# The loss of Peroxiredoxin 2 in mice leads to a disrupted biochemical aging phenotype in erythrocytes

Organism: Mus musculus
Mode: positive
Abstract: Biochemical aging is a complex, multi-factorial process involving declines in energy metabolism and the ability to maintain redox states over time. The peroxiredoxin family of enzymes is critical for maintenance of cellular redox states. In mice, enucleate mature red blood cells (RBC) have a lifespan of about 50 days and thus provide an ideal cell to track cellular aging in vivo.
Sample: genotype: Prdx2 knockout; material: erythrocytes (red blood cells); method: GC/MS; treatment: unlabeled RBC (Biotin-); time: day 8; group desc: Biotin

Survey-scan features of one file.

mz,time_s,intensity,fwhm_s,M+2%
189.9,1020,6.7e4,1,-
401.2,1020,6.5e4,2,-
268.1,1020,6.4e4,8,-
163.1,1020,6.4e4,6,-
95.5,1020,1.9e5,2,-
194.1,1020,9.9e4,3,-
132.1,1020,7.8e4,2,-
252.6,1020,7.5e4,1,-
203.5,1020,6.7e4,1,-
249.1,1021,1.3e5,6,-
146.2,1021,1.1e5,2,-
195.1,1021,6.4e4,3,-
343.1,1021,1.5e5,4,-
149.1,1021,1.2e5,2,-
239.1,1021,6.6e4,2,-
205.1,1022,1.7e5,6,-
280.3,1022,1.6e5,2,-
222.2,1022,6.8e4,5,-
134.3,1022,9.7e4,2,-
340.2,1022,8.1e4,2,-
117.0,1022,7.5e4,2,-
206.0,1023,2.1e5,2,-
190.7,1023,2.3e5,2,-
135.1,1023,1.1e5,3,-
95.3,1023,8.7e4,2,-
354.9,1023,1.3e5,2,-
71.2,1024,9.2e4,1,-
401.2,1024,8.4e4,2,-
146.0,1024,6.4e4,1,-
326.2,1024,1.1e5,1,-
204.4,1024,9.7e4,3,-
115.0,1024,7.9e4,4,-
95.5,1024,8.5e4,2,-
279.5,1024,7.7e4,5,-
356.2,1025,7.3e4,2,-
121.0,1025,7.0e4,2,-
295.2,1025,7.9e4,2,-
205.6,1026,2.0e5,4,-
428.8,1026,6.3e4,2,-
203.9,1026,8.9e4,2,-
354.6,1026,6.7e4,2,-
324.6,1026,1.0e5,2,-
179.1,1026,9.5e4,1,-
279.2,1026,7.7e4,2,-
115.2,1026,7.1e4,2,-
220.8,1027,1.1e5,2,-
87.2,1027,6.8e4,5,-
146.0,1027,9.9e4,2,-
342.8,1027,8.9e4,2,-
131.1,1027,8.4e4,3,-
149.1,1027,9.6e4,1,-
55.2,1027,7.8e4,3,-
135.1,1028,1.2e5,2,-
266.5,1028,9.3e4,2,-
66.9,1028,6.8e4,1,-
253.3,1028,7.3e4,2,-
190.7,1029,1.1e5,3,-
118.8,1029,7.8e4,2,-
295.1,1029,7.2e4,2,-
266.1,1029,6.6e4,3,-
95.5,1030,1.2e5,2,-
161.0,1030,7.8e4,1,-
203.0,1030,7.9e4,3,-
71.4,1030,7.6e4,2,-
205.2,1030,2.4e5,2,-
313.1,1030,6.5e4,3,-
222.0,1031,6.5e4,5,-
251.1,1032,1.1e5,2,-
343.3,1032,8.8e4,2,-
103.1,1032,7.2e4,2,-
189.4,1032,6.6e4,4,-
430.2,1032,1.2e5,4,-
177.1,1032,1.0e5,3,-
72.0,1032,9.3e4,2,-
132.0,1033,7.0e4,4,-
72.4,1033,3.0e5,2,-
219.2,1033,1.0e5,2,-
327.1,1033,1.9e5,3,-
118.5,1033,6.5e4,1,-
248.9,1034,9.6e4,2,-
339.4,1034,8.4e4,4,-
253.1,1034,7.4e4,2,-
117.1,1034,7.0e4,2,-
118.8,1034,6.6e4,3,-
342.1,1035,2.0e5,10,-
340.5,1035,1.5e5,2,-
279.4,1035,7.9e4,2,-
431.2,1035,7.3e4,5,-
149.4,1035,7.0e4,1,-
268.1,1035,6.6e4,4,-
59.2,1035,1.3e5,1,-
131.0,1035,8.7e4,3,-
145.2,1035,8.7e4,2,-
204.8,1035,7.6e4,1,-
194.9,1035,7.4e4,5,-
324.7,1035,1.1e5,2,-
284.2,1035,8.5e4,1,-
131.3,1035,7.5e4,2,-
429.2,1036,2.1e5,3,-
72.3,1036,2.5e5,3,-
